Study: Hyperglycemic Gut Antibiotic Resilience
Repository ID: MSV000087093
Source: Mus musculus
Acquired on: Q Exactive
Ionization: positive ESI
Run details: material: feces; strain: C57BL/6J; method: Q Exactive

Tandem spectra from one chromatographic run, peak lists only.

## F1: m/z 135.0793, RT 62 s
msms = [
    (93.045, 100),
    (94.053, 74),
    (135.079, 54),
    (84.032, 11),
    (68.037, 5),
    (79.054, 5),
    (107.049, 4),
    (83.024, 3),
    (91.054, 3),
    (95.061, 2)
]

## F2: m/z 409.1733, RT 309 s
msms = [
    (218.118, 100),
    (394.149, 48),
    (190.086, 23),
    (84.081, 4),
    (85.028, 3),
    (105.070, 2)
]

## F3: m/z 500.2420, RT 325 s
msms = [
    (151.073, 100),
    (289.175, 48),
    (191.104, 25),
    (307.186, 14),
    (175.073, 13),
    (141.016, 10),
    (271.165, 7),
    (126.020, 7),
    (464.268, 6),
    (163.073, 6),
    (95.084, 6),
    (217.083, 6),
    (123.079, 6),
    (81.069, 5)
]

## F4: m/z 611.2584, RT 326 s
msms = [
    (478.255, 100),
    (126.020, 93),
    (514.276, 61),
    (335.232, 57),
    (460.246, 42),
    (180.099, 33),
    (496.266, 28),
    (208.061, 23),
    (227.139, 21),
    (317.222, 18),
    (209.130, 18),
    (235.145, 16),
    (157.099, 15),
    (531.304, 15)
]

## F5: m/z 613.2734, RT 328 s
msms = [
    (462.260, 100),
    (126.020, 76),
    (480.270, 61),
    (498.281, 41),
    (337.247, 38),
    (209.129, 24),
    (319.237, 23),
    (227.140, 20),
    (516.290, 19),
    (159.114, 14),
    (208.061, 14),
    (107.084, 13),
    (213.161, 13),
    (157.099, 13)
]

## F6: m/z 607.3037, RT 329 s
msms = [
    (166.084, 100),
    (148.073, 47),
    (291.166, 36),
    (106.064, 11),
    (273.154, 6),
    (589.292, 5),
    (180.099, 4),
    (464.211, 4),
    (120.079, 4),
    (346.186, 4),
    (301.151, 3),
    (85.027, 2),
    (84.080, 2),
    (86.095, 2)
]

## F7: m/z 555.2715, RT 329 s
msms = [
    (231.109, 100),
    (120.079, 98),
    (162.052, 76),
    (154.084, 59),
    (116.069, 46),
    (293.145, 43),
    (265.151, 35),
    (85.027, 26),
    (70.064, 26),
    (134.058, 26),
    (275.135, 18),
    (237.156, 16),
    (412.217, 13),
    (263.135, 12)
]

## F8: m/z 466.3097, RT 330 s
msms = [
    (85.027, 100),
    (466.309, 83),
    (123.042, 60),
    (60.080, 16),
    (305.207, 12),
    (407.236, 5),
    (144.100, 5),
    (57.033, 4),
    (163.073, 3),
    (67.053, 3),
    (95.084, 2),
    (81.069, 2),
    (84.080, 2),
    (110.069, 2)
]

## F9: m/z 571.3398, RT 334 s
msms = [
    (355.257, 100),
    (373.267, 50),
    (105.069, 11),
    (107.084, 11),
    (119.084, 11),
    (145.099, 11),
    (159.115, 10),
    (213.161, 9),
    (95.084, 9),
    (147.115, 7),
    (81.069, 7),
    (168.099, 7),
    (131.084, 7),
    (133.099, 7)
]

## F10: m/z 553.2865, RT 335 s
msms = [
    (85.027, 100),
    (553.286, 94),
    (60.080, 17),
    (91.053, 12),
    (79.053, 10),
    (84.080, 9),
    (144.100, 8),
    (105.068, 8),
    (67.053, 8),
    (130.084, 8),
    (331.185, 7),
    (93.069, 7),
    (117.068, 7),
    (122.025, 6)
]

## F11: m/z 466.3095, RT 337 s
msms = [
    (85.027, 100),
    (466.309, 74),
    (123.042, 57),
    (60.080, 15),
    (305.206, 11),
    (407.236, 4),
    (57.033, 4),
    (144.100, 4),
    (163.073, 3),
    (149.058, 2),
    (95.084, 2),
    (209.125, 2),
    (84.079, 2)
]

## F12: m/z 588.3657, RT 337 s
msms = [
    (355.257, 100),
    (373.268, 81),
    (145.099, 10),
    (159.115, 9),
    (107.084, 9),
    (119.084, 9),
    (81.069, 8),
    (213.160, 8),
    (105.068, 8),
    (95.084, 7),
    (133.100, 6),
    (93.069, 6),
    (337.248, 6),
    (199.145, 6)
]

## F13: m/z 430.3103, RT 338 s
msms = [
    (85.027, 100),
    (430.310, 75),
    (60.080, 13),
    (287.217, 9),
    (95.084, 4),
    (81.069, 4),
    (144.100, 4),
    (69.069, 3),
    (83.084, 3),
    (57.033, 3),
    (109.100, 3),
    (135.115, 3),
    (67.053, 2),
    (97.100, 2)
]

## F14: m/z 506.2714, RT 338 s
msms = [
    (355.258, 100),
    (373.268, 74),
    (81.069, 14),
    (119.084, 13),
    (105.068, 13),
    (145.098, 13),
    (95.084, 13),
    (107.084, 13),
    (93.068, 11),
    (213.161, 10),
    (133.099, 10),
    (131.083, 8),
    (159.115, 8),
    (147.115, 7)
]

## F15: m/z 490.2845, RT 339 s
msms = [
    (86.095, 100),
    (116.069, 24),
    (234.145, 18),
    (262.140, 16),
    (70.064, 9),
    (69.069, 8),
    (229.152, 6),
    (85.027, 5),
    (375.222, 3)
]

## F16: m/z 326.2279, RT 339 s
msms = [
    (86.095, 100),
    (132.100, 48),
    (93.069, 18),
    (326.229, 16),
    (135.115, 12),
    (133.099, 12),
    (79.053, 11),
    (107.084, 10),
    (69.069, 10),
    (81.069, 9),
    (177.125, 9),
    (308.217, 9),
    (91.053, 8),
    (83.048, 8)
]

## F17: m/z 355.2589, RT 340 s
msms = [
    (179.031, 100),
    (355.257, 61),
    (299.086, 18),
    (105.068, 13),
    (81.069, 12),
    (93.069, 9),
    (95.084, 9),
    (107.084, 9),
    (133.099, 7),
    (119.084, 7),
    (159.114, 7),
    (145.099, 7),
    (197.042, 7),
    (67.053, 7)
]

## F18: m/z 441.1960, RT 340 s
msms = [
    (177.052, 100),
    (145.026, 57),
    (265.150, 33),
    (117.032, 18),
    (149.058, 7),
    (89.037, 7),
    (441.192, 5),
    (72.080, 4),
    (81.069, 3),
    (248.124, 3),
    (291.129, 3),
    (95.084, 2),
    (85.027, 2),
    (93.069, 2)
]

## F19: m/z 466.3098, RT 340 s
msms = [
    (85.027, 100),
    (466.309, 75),
    (123.042, 57),
    (60.080, 15),
    (209.125, 15),
    (305.206, 12),
    (407.237, 5),
    (57.033, 5),
    (84.079, 4),
    (144.100, 4),
    (67.053, 3),
    (125.069, 3),
    (163.073, 3),
    (81.069, 3)
]

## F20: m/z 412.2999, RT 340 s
msms = [
    (341.242, 100),
    (359.252, 47),
    (171.114, 16),
    (119.084, 14),
    (93.069, 14),
    (105.068, 13),
    (95.084, 12),
    (147.115, 11),
    (81.069, 10),
    (199.146, 10),
    (107.084, 10),
    (133.100, 9),
    (91.053, 9),
    (86.095, 9)
]

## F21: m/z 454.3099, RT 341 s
msms = [
    (454.310, 100),
    (85.027, 98),
    (60.080, 19),
    (81.069, 17),
    (67.053, 11),
    (91.053, 11),
    (93.068, 10),
    (95.084, 9),
    (79.053, 9),
    (105.069, 7),
    (133.099, 7),
    (119.084, 6),
    (131.083, 6),
    (159.115, 5)
]

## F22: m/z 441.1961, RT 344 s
msms = [
    (177.052, 100),
    (145.026, 56),
    (265.151, 32),
    (117.032, 19),
    (149.058, 8),
    (441.196, 5),
    (89.037, 5),
    (84.080, 4),
    (291.130, 4),
    (105.068, 4),
    (91.053, 3),
    (72.080, 3),
    (95.084, 3),
    (81.069, 3)
]

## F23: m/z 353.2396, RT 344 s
msms = [
    (84.080, 100),
    (182.151, 24),
    (353.238, 20),
    (307.233, 16),
    (126.090, 15),
    (265.224, 9),
    (335.228, 6),
    (311.229, 5),
    (95.084, 3),
    (81.069, 2),
    (124.074, 2)
]

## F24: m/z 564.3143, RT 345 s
msms = [
    (413.299, 100),
    (431.309, 82),
    (95.084, 24),
    (159.114, 17),
    (145.099, 17),
    (81.069, 16),
    (119.084, 15),
    (105.068, 15),
    (107.084, 14),
    (86.095, 13),
    (213.160, 13),
    (93.069, 13),
    (225.157, 12),
    (120.079, 12)
]

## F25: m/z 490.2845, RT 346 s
msms = [
    (86.095, 100),
    (116.069, 24),
    (234.145, 20),
    (262.140, 18),
    (70.064, 12),
    (69.069, 9),
    (229.151, 5),
    (375.222, 4),
    (121.063, 2),
    (105.068, 2),
    (67.053, 2)
]

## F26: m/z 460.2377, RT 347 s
msms = [
    (120.079, 100),
    (116.069, 67),
    (70.064, 28),
    (86.095, 7),
    (170.115, 3),
    (93.069, 2),
    (103.053, 2),
    (263.134, 2)
]

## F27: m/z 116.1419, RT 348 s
msms = [
    (116.142, 100),
    (74.095, 51),
    (70.064, 10),
    (72.080, 2)
]

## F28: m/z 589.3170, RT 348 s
msms = [
    (220.094, 100),
    (91.053, 26),
    (86.095, 22),
    (361.170, 20),
    (174.089, 18),
    (116.069, 15),
    (229.151, 11),
    (176.104, 9),
    (70.064, 6),
    (317.182, 6),
    (333.177, 6),
    (102.053, 5),
    (120.079, 5),
    (289.186, 4)
]

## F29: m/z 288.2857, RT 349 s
msms = [
    (288.285, 100),
    (106.085, 33),
    (57.069, 26),
    (88.074, 19),
    (71.085, 14),
    (70.064, 12),
    (85.100, 6),
    (228.229, 2),
    (62.059, 1)
]

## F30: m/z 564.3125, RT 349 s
msms = [
    (413.298, 100),
    (431.308, 86),
    (95.084, 23),
    (93.068, 23),
    (81.069, 22),
    (107.084, 20),
    (105.068, 19),
    (145.099, 17),
    (119.084, 17),
    (159.115, 16),
    (131.083, 13),
    (85.027, 13),
    (213.160, 12),
    (133.099, 12)
]

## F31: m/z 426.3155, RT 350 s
msms = [
    (355.257, 100),
    (373.267, 57),
    (107.084, 17),
    (105.068, 15),
    (93.069, 15),
    (81.069, 14),
    (159.114, 14),
    (145.099, 13),
    (119.084, 13),
    (70.064, 12),
    (95.084, 12),
    (147.114, 11),
    (72.080, 11),
    (116.069, 11)
]

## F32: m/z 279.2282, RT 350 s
msms = [
    (219.054, 100),
    (201.043, 53),
    (173.049, 15),
    (67.053, 13),
    (81.069, 12),
    (95.084, 12),
    (279.227, 5),
    (109.100, 5),
    (93.068, 4),
    (171.033, 3),
    (95.048, 3),
    (79.053, 3),
    (149.021, 3),
    (69.069, 3)
]

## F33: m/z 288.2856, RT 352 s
msms = [
    (288.285, 100),
    (106.085, 30),
    (57.069, 22),
    (88.074, 20),
    (70.064, 13),
    (71.084, 13),
    (85.100, 6)
]

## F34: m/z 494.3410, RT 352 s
msms = [
    (85.027, 100),
    (494.340, 81),
    (123.042, 56),
    (60.080, 16),
    (333.237, 11),
    (435.267, 5),
    (57.033, 4),
    (54.927, 4),
    (144.100, 3),
    (104.105, 3),
    (81.069, 3),
    (67.053, 3),
    (163.073, 2),
    (137.058, 2)
]

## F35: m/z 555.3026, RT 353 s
msms = [
    (85.027, 100),
    (555.300, 75),
    (60.080, 14),
    (91.053, 13),
    (119.084, 12),
    (105.068, 10),
    (84.080, 10),
    (67.053, 10),
    (133.099, 10),
    (214.083, 9),
    (130.084, 9),
    (69.069, 9),
    (79.053, 8),
    (144.100, 8)
]

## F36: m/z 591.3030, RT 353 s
msms = [
    (180.099, 100),
    (301.150, 29),
    (303.166, 27),
    (343.160, 23),
    (85.027, 17),
    (124.074, 12),
    (164.068, 10),
    (136.074, 10),
    (122.059, 9),
    (138.089, 7),
    (466.226, 7),
    (468.243, 6),
    (344.168, 6),
    (84.080, 5)
]

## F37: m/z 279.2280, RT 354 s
msms = [
    (219.054, 100),
    (201.043, 49),
    (173.049, 12),
    (81.069, 9),
    (95.084, 7),
    (67.053, 7),
    (109.100, 3),
    (171.034, 3),
    (279.226, 3),
    (149.021, 3),
    (95.048, 3),
    (79.053, 3),
    (105.043, 3),
    (93.069, 2)
]

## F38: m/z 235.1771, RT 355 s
msms = [
    (217.155, 100),
    (86.095, 51),
    (121.099, 8),
    (119.084, 7),
    (147.115, 7),
    (133.099, 6),
    (105.068, 4),
    (201.125, 2)
]

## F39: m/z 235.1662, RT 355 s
msms = [
    (217.155, 100),
    (86.095, 51),
    (235.164, 30),
    (121.099, 8),
    (119.084, 7),
    (133.099, 7),
    (147.115, 6),
    (105.068, 5),
    (81.069, 2)
]

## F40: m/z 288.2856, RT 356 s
msms = [
    (288.285, 100),
    (106.085, 28),
    (88.074, 20),
    (57.069, 19),
    (70.064, 11),
    (71.084, 11),
    (85.100, 4),
    (102.090, 1),
    (92.973, 1)
]

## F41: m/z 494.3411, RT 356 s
msms = [
    (85.027, 100),
    (494.340, 90),
    (123.042, 57),
    (60.080, 17),
    (333.237, 10),
    (81.069, 7),
    (69.069, 6),
    (104.105, 6),
    (67.053, 5),
    (435.268, 5),
    (57.033, 5),
    (95.084, 5),
    (93.068, 4),
    (54.927, 4)
]

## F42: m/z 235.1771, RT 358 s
msms = [
    (86.095, 100),
    (217.155, 35),
    (235.176, 16),
    (58.064, 3),
    (121.099, 3),
    (119.084, 2)
]

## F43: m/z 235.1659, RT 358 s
msms = [
    (86.095, 100),
    (217.155, 34),
    (58.065, 4),
    (121.099, 3),
    (133.099, 3)
]

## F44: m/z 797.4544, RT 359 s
msms = [
    (141.016, 100),
    (423.355, 98),
    (441.366, 81),
    (95.084, 71),
    (109.100, 49),
    (85.027, 47),
    (107.084, 45),
    (203.176, 39),
    (119.084, 35),
    (81.069, 34),
    (133.099, 34),
    (95.011, 33),
    (121.099, 31),
    (161.130, 29)
]

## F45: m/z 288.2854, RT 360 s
msms = [
    (288.285, 100),
    (106.085, 29),
    (88.074, 23),
    (57.069, 15),
    (70.064, 13),
    (71.084, 10),
    (85.100, 5),
    (270.277, 1),
    (198.103, 1)
]

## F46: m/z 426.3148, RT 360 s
msms = [
    (373.267, 100),
    (355.257, 70),
    (147.115, 19),
    (105.068, 19),
    (133.099, 17),
    (159.114, 15),
    (119.084, 15),
    (107.084, 14),
    (145.099, 13),
    (81.069, 12),
    (95.084, 12),
    (79.053, 11),
    (93.068, 10),
    (161.130, 10)
]

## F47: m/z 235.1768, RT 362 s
msms = [
    (86.095, 100),
    (235.178, 18),
    (217.155, 12),
    (58.065, 3)
]

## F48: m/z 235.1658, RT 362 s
msms = [
    (86.095, 100),
    (217.155, 12),
    (58.064, 4)
]

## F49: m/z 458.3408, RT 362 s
msms = [
    (85.027, 100),
    (458.340, 69),
    (60.080, 15),
    (315.248, 7),
    (95.084, 6),
    (81.069, 6),
    (69.069, 4),
    (144.100, 4),
    (57.033, 4),
    (67.053, 3),
    (83.084, 3),
    (50.927, 3),
    (93.068, 3),
    (109.099, 3)
]

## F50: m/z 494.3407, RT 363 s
msms = [
    (85.027, 100),
    (494.340, 84),
    (123.042, 60),
    (60.080, 19),
    (333.237, 11),
    (144.100, 5),
    (435.267, 4),
    (57.033, 4),
    (54.927, 4),
    (95.084, 3),
    (81.069, 3),
    (67.053, 3),
    (69.069, 2),
    (163.073, 2)
]

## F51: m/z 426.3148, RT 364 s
msms = [
    (355.257, 100),
    (373.268, 48),
    (145.099, 12),
    (159.115, 11),
    (119.084, 11),
    (105.068, 11),
    (213.161, 11),
    (107.084, 11),
    (147.115, 10),
    (81.069, 10),
    (133.099, 8),
    (95.084, 8),
    (199.145, 7),
    (131.084, 7)
]

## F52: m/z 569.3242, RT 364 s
msms = [
    (200.104, 100),
    (341.180, 47),
    (313.186, 28),
    (86.095, 26),
    (116.069, 14),
    (229.151, 13),
    (182.094, 6),
    (228.099, 6),
    (70.064, 6),
    (268.166, 5),
    (454.261, 4),
    (155.083, 3),
    (69.069, 3),
    (91.053, 3)
]

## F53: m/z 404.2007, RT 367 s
msms = [
    (105.068, 100),
    (121.063, 42),
    (93.069, 21),
    (69.033, 14),
    (147.063, 5),
    (91.053, 5),
    (83.048, 5),
    (85.027, 4),
    (129.053, 4),
    (111.043, 4),
    (387.175, 4),
    (267.119, 3),
    (57.033, 3),
    (55.054, 3)
]

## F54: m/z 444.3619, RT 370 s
msms = [
    (85.027, 100),
    (60.080, 12),
    (287.223, 4),
    (95.084, 4),
    (57.033, 4),
    (69.069, 4),
    (144.100, 3),
    (81.069, 3),
    (67.053, 3),
    (55.054, 3),
    (121.099, 3),
    (83.084, 2),
    (57.069, 2)
]

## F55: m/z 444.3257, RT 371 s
msms = [
    (85.027, 100),
    (60.080, 14),
    (287.211, 4),
    (81.069, 4),
    (95.084, 4),
    (69.069, 4),
    (83.084, 3),
    (57.033, 3),
    (144.100, 3),
    (67.053, 3),
    (109.099, 2),
    (93.068, 2),
    (388.168, 2),
    (55.054, 2)
]

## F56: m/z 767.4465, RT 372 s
msms = [
    (423.355, 100),
    (441.365, 100),
    (95.084, 81),
    (141.016, 77),
    (109.100, 56),
    (107.084, 49),
    (119.084, 41),
    (121.099, 39),
    (133.099, 36),
    (81.069, 35),
    (203.176, 34),
    (135.115, 32),
    (95.011, 31),
    (161.130, 30)
]

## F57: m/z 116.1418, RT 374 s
msms = [
    (116.142, 100),
    (74.095, 51),
    (70.064, 29),
    (72.080, 2)
]

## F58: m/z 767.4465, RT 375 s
msms = [
    (423.355, 100),
    (441.366, 95),
    (141.016, 76),
    (95.084, 70),
    (109.100, 56),
    (107.084, 48),
    (203.176, 37),
    (133.099, 36),
    (81.069, 36),
    (121.099, 35),
    (119.084, 31),
    (93.069, 29),
    (105.068, 28),
    (135.115, 27)
]

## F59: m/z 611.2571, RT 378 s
msms = [
    (478.255, 100),
    (126.020, 87),
    (514.275, 59),
    (335.231, 47),
    (460.245, 32),
    (496.266, 24),
    (209.129, 19),
    (235.144, 19),
    (208.061, 16),
    (531.303, 15),
    (157.099, 15),
    (227.140, 14),
    (317.221, 14),
    (169.099, 13)
]

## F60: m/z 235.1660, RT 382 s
msms = [
    (86.095, 100),
    (217.155, 36),
    (58.064, 4),
    (133.099, 3),
    (121.099, 2),
    (119.084, 2),
    (147.115, 2)
]

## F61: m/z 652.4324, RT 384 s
msms = [
    (141.016, 100),
    (441.366, 83),
    (423.356, 83),
    (95.084, 69),
    (109.100, 50),
    (107.084, 46),
    (121.099, 41),
    (203.176, 39),
    (95.011, 36),
    (81.069, 35),
    (133.099, 30),
    (119.084, 30),
    (93.068, 28),
    (147.115, 26)
]

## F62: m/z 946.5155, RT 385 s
msms = [
    (287.171, 100),
    (116.069, 64),
    (86.095, 53),
    (120.079, 40),
    (243.146, 40),
    (271.140, 34),
    (315.165, 33),
    (263.135, 28),
    (70.064, 27),
    (462.232, 25),
    (259.177, 24),
    (91.053, 23),
    (174.088, 18),
    (297.155, 18)
]

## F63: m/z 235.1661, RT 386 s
msms = [
    (86.095, 100),
    (217.155, 23),
    (58.064, 4)
]

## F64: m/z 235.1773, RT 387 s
msms = [
    (86.095, 100),
    (235.179, 19),
    (217.155, 19),
    (58.065, 3)
]

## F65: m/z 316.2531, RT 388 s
msms = [
    (106.085, 100),
    (88.074, 81),
    (57.069, 55),
    (70.064, 51),
    (71.084, 28),
    (85.100, 13),
    (81.069, 4),
    (95.084, 4),
    (67.053, 3),
    (298.305, 3),
    (280.231, 2)
]

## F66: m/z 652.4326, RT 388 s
msms = [
    (141.016, 100),
    (423.357, 90),
    (441.366, 83),
    (95.084, 74),
    (107.084, 49),
    (109.100, 47),
    (203.176, 36),
    (95.011, 36),
    (81.068, 35),
    (121.100, 34),
    (133.099, 33),
    (119.084, 33),
    (135.114, 27),
    (147.115, 24)
]

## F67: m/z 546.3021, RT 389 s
msms = [
    (413.298, 100),
    (466.347, 58),
    (395.289, 42),
    (145.099, 15),
    (159.115, 13),
    (81.069, 11),
    (95.084, 10),
    (84.080, 10),
    (157.099, 10),
    (119.084, 10),
    (105.069, 8),
    (109.100, 8),
    (107.084, 8),
    (143.083, 7)
]

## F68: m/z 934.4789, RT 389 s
msms = [
    (116.069, 100),
    (287.171, 79),
    (120.079, 61),
    (243.146, 54),
    (70.064, 46),
    (86.095, 43),
    (462.232, 31),
    (271.140, 31),
    (217.115, 29),
    (91.053, 25),
    (259.177, 23),
    (263.135, 22),
    (315.167, 21),
    (529.296, 20)
]

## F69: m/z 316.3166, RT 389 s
msms = [
    (316.316, 100),
    (106.085, 30),
    (88.074, 24),
    (57.069, 16),
    (70.064, 13),
    (71.085, 8),
    (85.100, 5),
    (95.084, 1),
    (81.069, 1),
    (280.232, 1),
    (298.305, 1),
    (278.197, 1),
    (56.904, 1),
    (55.054, 1)
]

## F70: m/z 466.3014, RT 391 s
msms = [
    (110.070, 100),
    (84.080, 35),
    (156.074, 32),
    (466.300, 27),
    (413.299, 14),
    (83.059, 7),
    (85.027, 7),
    (93.043, 6),
    (420.294, 6),
    (95.059, 5),
    (67.053, 4),
    (105.068, 4),
    (395.288, 3),
    (95.084, 3)
]

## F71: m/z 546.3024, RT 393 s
msms = [
    (413.298, 100),
    (395.288, 50),
    (466.351, 37),
    (84.080, 15),
    (95.084, 14),
    (145.099, 13),
    (85.027, 11),
    (105.068, 11),
    (119.084, 10),
    (81.069, 10),
    (97.100, 9),
    (107.084, 9),
    (159.114, 8),
    (79.053, 8)
]

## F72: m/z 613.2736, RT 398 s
msms = [
    (462.260, 100),
    (126.020, 72),
    (480.270, 57),
    (498.281, 42),
    (337.247, 38),
    (209.129, 24),
    (319.237, 20),
    (516.291, 19),
    (227.140, 18),
    (199.145, 15),
    (159.114, 15),
    (208.061, 14),
    (213.161, 13),
    (107.084, 12)
]

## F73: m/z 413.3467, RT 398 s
msms = [
    (86.095, 100),
    (413.346, 74),
    (69.069, 12),
    (91.053, 11),
    (67.053, 10),
    (79.053, 9),
    (84.079, 9),
    (93.069, 8),
    (105.068, 7),
    (81.069, 7),
    (95.084, 6),
    (103.121, 6),
    (131.084, 4),
    (117.068, 4)
]

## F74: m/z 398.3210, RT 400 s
msms = [
    (85.027, 100),
    (398.320, 58),
    (60.080, 11),
    (57.033, 4),
    (339.247, 3),
    (69.069, 3),
    (55.054, 3),
    (81.068, 3),
    (95.084, 3),
    (93.068, 3),
    (83.084, 3),
    (121.099, 2),
    (144.100, 2),
    (70.064, 2)
]

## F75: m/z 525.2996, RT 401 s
msms = [
    (184.073, 100),
    (297.155, 29),
    (269.161, 27),
    (84.079, 9),
    (86.095, 7),
    (156.079, 6),
    (116.069, 4),
    (70.064, 3),
    (145.084, 3),
    (129.068, 2)
]

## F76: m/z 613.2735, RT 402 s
msms = [
    (462.260, 100),
    (126.020, 69),
    (480.270, 57),
    (498.281, 36),
    (337.247, 32),
    (209.129, 22),
    (319.237, 20),
    (516.291, 18),
    (227.140, 15),
    (208.060, 15),
    (159.115, 14),
    (199.145, 14),
    (157.099, 14),
    (213.160, 12)
]

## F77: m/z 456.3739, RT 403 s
msms = [
    (84.080, 100),
    (456.371, 34),
    (385.334, 11),
    (130.084, 10),
    (129.100, 6),
    (147.111, 6),
    (271.222, 6),
    (95.084, 5),
    (322.306, 5),
    (88.038, 5),
    (57.069, 5),
    (67.053, 4),
    (98.983, 4),
    (86.095, 3)
]

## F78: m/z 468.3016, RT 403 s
msms = [
    (184.071, 100),
    (86.095, 31),
    (124.998, 17),
    (60.080, 5),
    (110.070, 4),
    (468.304, 4),
    (104.105, 3),
    (84.080, 3),
    (98.983, 3),
    (81.069, 3),
    (397.302, 3),
    (415.312, 3),
    (57.033, 2),
    (95.084, 2)
]

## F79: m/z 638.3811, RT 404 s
msms = [
    (151.073, 100),
    (191.103, 30),
    (205.119, 21),
    (175.073, 17),
    (81.069, 15),
    (95.084, 15),
    (427.311, 12),
    (107.084, 11),
    (84.079, 10),
    (217.083, 10),
    (165.089, 10),
    (409.303, 9),
    (123.079, 8),
    (109.100, 7)
]

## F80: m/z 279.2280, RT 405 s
msms = [
    (219.054, 100),
    (201.043, 51),
    (81.069, 20),
    (67.053, 19),
    (279.227, 17),
    (95.084, 17),
    (173.049, 13),
    (109.100, 7),
    (261.217, 5),
    (93.068, 5),
    (69.069, 4),
    (107.084, 4),
    (55.054, 4),
    (79.053, 4)
]

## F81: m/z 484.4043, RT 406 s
msms = [
    (84.080, 100),
    (484.404, 39),
    (72.080, 22),
    (385.337, 18),
    (130.084, 9),
    (147.110, 5),
    (55.054, 4),
    (313.269, 4),
    (129.101, 3),
    (322.305, 3),
    (299.253, 3),
    (98.983, 3),
    (57.069, 2),
    (88.038, 2)
]

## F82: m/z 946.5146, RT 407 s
msms = [
    (287.171, 100),
    (116.069, 69),
    (86.095, 50),
    (243.145, 44),
    (120.079, 41),
    (271.140, 34),
    (315.165, 31),
    (263.135, 28),
    (70.064, 27),
    (462.231, 25),
    (259.176, 22),
    (91.053, 19),
    (174.089, 19),
    (299.134, 18)
]

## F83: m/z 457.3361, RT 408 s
msms = [
    (84.080, 100),
    (457.336, 13),
    (130.084, 11),
    (67.053, 4),
    (91.053, 4),
    (147.111, 4),
    (79.053, 3),
    (93.069, 3),
    (394.304, 3),
    (81.069, 2),
    (56.049, 2),
    (105.068, 2),
    (95.084, 2),
    (70.064, 2)
]

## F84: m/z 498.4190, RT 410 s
msms = [
    (84.080, 100),
    (498.420, 37),
    (86.095, 20),
    (462.260, 18),
    (385.336, 16),
    (126.020, 13),
    (337.246, 8),
    (130.084, 8),
    (147.110, 5),
    (322.305, 4),
    (98.983, 4),
    (129.100, 4),
    (69.069, 4),
    (319.237, 4)
]

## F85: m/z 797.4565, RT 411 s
msms = [
    (141.016, 100),
    (441.365, 92),
    (423.355, 91),
    (95.084, 70),
    (85.027, 47),
    (107.084, 46),
    (109.100, 46),
    (203.176, 42),
    (163.058, 36),
    (121.099, 34),
    (81.069, 33),
    (95.011, 33),
    (135.115, 31),
    (119.084, 31)
]

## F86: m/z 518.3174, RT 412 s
msms = [
    (104.105, 100),
    (184.071, 92),
    (86.095, 53),
    (518.316, 30),
    (124.998, 25),
    (60.080, 16),
    (500.306, 8),
    (71.072, 4),
    (67.053, 3),
    (81.069, 3),
    (79.053, 3),
    (93.069, 2),
    (95.084, 2),
    (98.983, 2)
]

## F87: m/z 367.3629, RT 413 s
msms = [
    (86.095, 100),
    (367.363, 81),
    (69.069, 14),
    (350.338, 7),
    (55.054, 5),
    (103.121, 5),
    (83.084, 4),
    (81.069, 4),
    (95.084, 4),
    (67.053, 4),
    (308.291, 3),
    (93.069, 2),
    (112.085, 2),
    (97.100, 2)
]

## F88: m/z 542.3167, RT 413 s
msms = [
    (104.105, 100),
    (184.071, 90),
    (86.095, 54),
    (542.316, 30),
    (124.998, 28),
    (60.080, 19),
    (524.307, 7),
    (71.072, 6),
    (84.080, 5),
    (98.983, 5),
    (81.069, 3),
    (79.053, 3),
    (67.053, 2),
    (91.053, 2)
]

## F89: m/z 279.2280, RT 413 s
msms = [
    (219.054, 100),
    (201.043, 53),
    (95.084, 20),
    (81.069, 19),
    (67.053, 17),
    (279.227, 14),
    (173.049, 13),
    (109.100, 8),
    (93.069, 5),
    (79.053, 5),
    (121.099, 4),
    (69.069, 4),
    (123.115, 4),
    (107.084, 4)
]

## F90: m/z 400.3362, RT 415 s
msms = [
    (85.027, 100),
    (400.336, 48),
    (60.080, 10),
    (341.263, 5),
    (57.069, 4),
    (86.095, 3),
    (144.100, 2),
    (57.033, 2),
    (71.084, 2)
]

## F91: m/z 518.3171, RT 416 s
msms = [
    (104.105, 100),
    (184.071, 88),
    (86.095, 51),
    (124.998, 27),
    (518.316, 25),
    (60.080, 16),
    (500.306, 8),
    (71.072, 5),
    (67.053, 4),
    (98.983, 3),
    (93.069, 3),
    (95.084, 3),
    (81.069, 2),
    (91.053, 2)
]
